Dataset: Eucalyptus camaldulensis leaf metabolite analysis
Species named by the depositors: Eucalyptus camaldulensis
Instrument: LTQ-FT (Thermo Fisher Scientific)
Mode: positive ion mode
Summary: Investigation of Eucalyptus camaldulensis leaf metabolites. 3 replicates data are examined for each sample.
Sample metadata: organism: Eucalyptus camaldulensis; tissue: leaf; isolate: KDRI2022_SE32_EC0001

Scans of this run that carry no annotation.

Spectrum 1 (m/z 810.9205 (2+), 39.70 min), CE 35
Product m/z: 1222.593 1221.568 1165.500 1164.493 1066.482 1065.461 994.457 801.712 793.153 788.581 787.890 737.005 736.353 728.090 722.619 680.513 679.855 666.052
Int.: 7 11 16 26 6 12 7 7 15 16 17 65 100 7 18 34 54 19

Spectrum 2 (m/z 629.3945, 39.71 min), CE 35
Product m/z: 611.293 585.377 567.394 497.249 407.154 363.227 295.225 275.124
Int.: 4 100 6 4 19 82 3 3

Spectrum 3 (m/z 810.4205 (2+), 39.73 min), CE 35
Product m/z: 1222.582 1221.618 1165.540 1164.506 1066.476 1065.491 994.466 801.721 793.421 792.775 788.136 737.426 736.580 728.082 722.643 680.126 666.091
Int.: 4 7 9 18 4 8 5 3 4 3 18 9 100 5 13 57 15

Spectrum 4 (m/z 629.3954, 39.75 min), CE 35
Product m/z: 611.241 585.351 567.419 497.255 407.146 363.213 295.176 275.151
Int.: 4 100 6 5 18 81 3 3

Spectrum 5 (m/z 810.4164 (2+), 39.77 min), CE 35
Product m/z: 1222.583 1221.533 1165.518 1164.532 1066.506 1065.459 994.457 794.019 793.148 788.538 787.892 737.471 736.595 728.064 722.611 680.483 679.868 666.080
Int.: 5 7 9 20 4 7 4 4 8 11 11 8 100 4 16 23 33 15

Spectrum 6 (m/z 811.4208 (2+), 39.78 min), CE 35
Product m/z: 1222.629 1221.538 1166.566 1165.559 1164.502 1066.442 1065.472 802.157 793.286 789.090 788.276 737.552 736.725 727.728 722.719 681.002 680.136 666.143
Int.: 7 5 5 15 11 6 5 6 8 8 17 23 100 5 14 13 51 12

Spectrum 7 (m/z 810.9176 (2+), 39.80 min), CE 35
Product m/z: 1222.579 1221.557 1165.589 1164.530 1066.461 1065.485 994.502 801.715 793.547 788.987 788.117 737.472 736.615 727.425 722.641 681.024 680.055 666.046
Int.: 4 8 9 19 4 6 4 4 7 3 18 9 100 3 16 7 53 13

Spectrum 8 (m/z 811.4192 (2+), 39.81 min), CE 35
Product m/z: 1222.590 1221.523 1165.554 1164.532 1066.505 1065.487 994.481 801.886 794.104 793.172 788.590 787.879 737.462 736.645 722.685 681.004 680.103 666.128
Int.: 5 6 13 14 5 6 4 6 5 7 14 9 20 100 14 12 52 14

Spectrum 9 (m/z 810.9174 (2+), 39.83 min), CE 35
Product m/z: 1222.578 1221.554 1165.529 1164.537 1066.447 1065.467 994.479 801.605 794.063 793.215 788.095 737.454 736.573 727.658 722.600 680.978 680.036 666.082
Int.: 4 7 10 18 4 8 4 3 4 9 20 8 100 4 15 5 53 15

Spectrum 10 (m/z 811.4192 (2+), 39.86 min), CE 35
Product m/z: 1222.556 1221.531 1165.542 1164.531 1066.528 1065.514 801.742 794.063 793.237 789.050 788.216 737.537 736.707 723.561 722.678 680.505 679.805 666.125
Int.: 6 6 13 12 5 6 6 5 7 6 15 20 100 4 12 37 24 13

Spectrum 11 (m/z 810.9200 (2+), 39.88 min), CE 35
Product m/z: 1222.588 1221.587 1165.539 1164.560 1066.493 1065.475 994.481 801.659 793.565 788.092 736.987 736.379 727.763 723.056 722.381 680.498 679.862 666.087
Int.: 7 11 16 24 5 9 6 5 9 25 66 100 7 12 10 34 49 19

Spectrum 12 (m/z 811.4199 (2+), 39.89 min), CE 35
Product m/z: 1222.555 1221.567 1165.558 1164.519 1066.509 1065.494 801.733 793.612 788.206 737.485 736.651 727.758 723.108 722.391 680.965 680.145 666.520 665.809
Int.: 6 6 13 14 5 6 4 9 18 22 100 4 10 5 10 48 9 5

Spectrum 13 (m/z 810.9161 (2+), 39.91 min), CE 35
Product m/z: 1222.591 1221.559 1165.537 1164.535 1066.443 1065.463 994.473 793.616 788.145 737.009 736.381 727.738 723.057 722.401 680.461 679.815 666.488 665.870
Int.: 8 12 16 30 6 13 7 10 28 81 100 9 11 13 42 47 9 15

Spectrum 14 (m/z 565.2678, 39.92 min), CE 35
Product m/z: 555.738 547.227 543.880 535.221 529.252 521.389 519.374 509.386 505.366 471.929 403.137 397.290 393.321 353.212 335.195 333.159 317.207 301.209
Int.: 11 100 8 16 17 73 21 18 16 9 62 8 10 36 27 8 17 8

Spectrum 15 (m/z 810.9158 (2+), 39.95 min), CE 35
Product m/z: 1222.592 1221.560 1165.545 1164.518 1066.447 1065.451 994.442 793.925 793.169 788.129 737.013 736.376 727.725 723.038 722.366 681.035 680.066 666.071
Int.: 8 12 17 26 6 12 6 8 12 31 66 100 8 13 12 7 84 20

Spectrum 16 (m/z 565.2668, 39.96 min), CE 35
Product m/z: 552.748 547.332 537.551 535.661 529.126 521.279 519.315 481.439 433.330 417.247 403.123 397.390 353.173 333.284 317.206 301.192 279.159 278.130
Int.: 10 100 6 9 35 40 15 7 9 10 100 7 21 9 6 9 6 12

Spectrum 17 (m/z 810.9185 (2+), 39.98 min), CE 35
Product m/z: 1222.598 1221.579 1165.580 1164.512 1066.508 1065.488 793.629 792.954 788.075 737.451 736.584 727.660 723.017 722.365 680.500 679.829 666.547 665.827
Int.: 4 6 8 16 4 8 4 4 17 7 100 4 7 8 23 31 6 9

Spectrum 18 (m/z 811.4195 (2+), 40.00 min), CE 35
Product m/z: 1222.604 1221.592 1166.534 1165.555 1164.521 1066.518 1065.501 801.827 794.047 793.220 788.231 737.463 736.681 727.968 722.700 681.003 680.135 666.142
Int.: 5 5 5 14 13 6 7 7 7 6 19 23 100 6 15 11 49 14

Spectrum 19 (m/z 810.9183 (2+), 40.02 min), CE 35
Product m/z: 1222.575 1221.553 1165.545 1164.555 1066.516 1065.524 801.809 793.554 792.814 788.559 787.896 737.457 736.601 727.585 722.676 680.900 680.073 666.126
Int.: 6 7 11 21 4 8 4 8 4 10 12 8 100 4 17 5 53 14

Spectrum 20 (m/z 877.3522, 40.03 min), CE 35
Product m/z: 859.431 549.083 381.222 313.174
Int.: 8 71 100 11

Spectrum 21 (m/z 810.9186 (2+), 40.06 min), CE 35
Product m/z: 1222.647 1221.554 1165.547 1164.512 1066.497 1065.472 994.437 801.587 793.234 788.554 787.836 737.480 736.579 727.616 722.642 680.473 679.861 666.094
Int.: 4 7 9 17 4 8 5 4 7 11 8 8 100 4 15 21 33 12

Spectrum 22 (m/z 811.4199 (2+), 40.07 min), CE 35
Product m/z: 1222.566 1221.574 1165.551 1164.507 1066.477 1065.498 994.436 802.043 793.654 788.992 788.161 737.537 736.705 728.088 722.666 680.998 680.148 666.137
Int.: 5 5 15 14 5 7 4 4 9 6 16 17 100 5 13 13 52 13

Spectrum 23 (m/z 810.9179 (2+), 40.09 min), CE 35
Product m/z: 1222.539 1221.572 1165.561 1164.531 1066.519 1065.519 994.463 801.668 794.017 793.156 788.114 737.006 736.361 727.859 722.694 680.483 679.877 666.117
Int.: 8 11 15 27 6 12 6 4 4 12 29 60 100 10 26 34 52 25

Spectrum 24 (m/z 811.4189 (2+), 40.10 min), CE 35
Product m/z: 1222.592 1221.589 1166.546 1165.549 1164.512 1066.509 1065.488 802.181 793.650 789.015 788.181 737.536 736.703 722.765 680.585 679.857 666.596 665.858
Int.: 5 5 4 13 13 5 5 6 10 6 17 19 100 13 39 18 11 6

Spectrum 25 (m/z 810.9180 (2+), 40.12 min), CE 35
Product m/z: 1222.571 1221.523 1165.566 1164.548 1066.479 1065.487 994.448 801.672 794.073 793.322 788.098 737.022 736.401 728.027 722.645 681.036 680.070 666.079
Int.: 7 12 17 30 7 12 7 6 5 12 32 69 100 7 20 7 86 25

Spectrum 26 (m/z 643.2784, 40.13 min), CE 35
Product m/z: 611.220 490.271
Int.: 100 3

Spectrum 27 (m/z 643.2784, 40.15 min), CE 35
Product m/z: 611.227 490.207
Int.: 100 4

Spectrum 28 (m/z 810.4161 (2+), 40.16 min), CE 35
Product m/z: 1222.547 1221.588 1165.572 1164.506 1066.512 1065.512 994.402 801.655 793.951 793.182 788.079 737.029 736.378 727.736 722.613 680.873 680.035 666.093
Int.: 7 12 17 27 5 14 7 6 5 14 33 73 100 9 23 5 85 23

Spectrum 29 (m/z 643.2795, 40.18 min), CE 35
Product m/z: 611.224 490.153
Int.: 100 3

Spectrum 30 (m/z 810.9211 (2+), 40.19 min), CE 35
Product m/z: 1222.590 1221.566 1165.551 1164.514 1065.467 994.452 801.627 794.103 793.122 788.566 787.924 737.012 736.384 727.689 722.639 680.506 679.890 666.066
Int.: 7 13 16 27 12 7 5 6 15 12 23 76 100 10 24 37 56 25
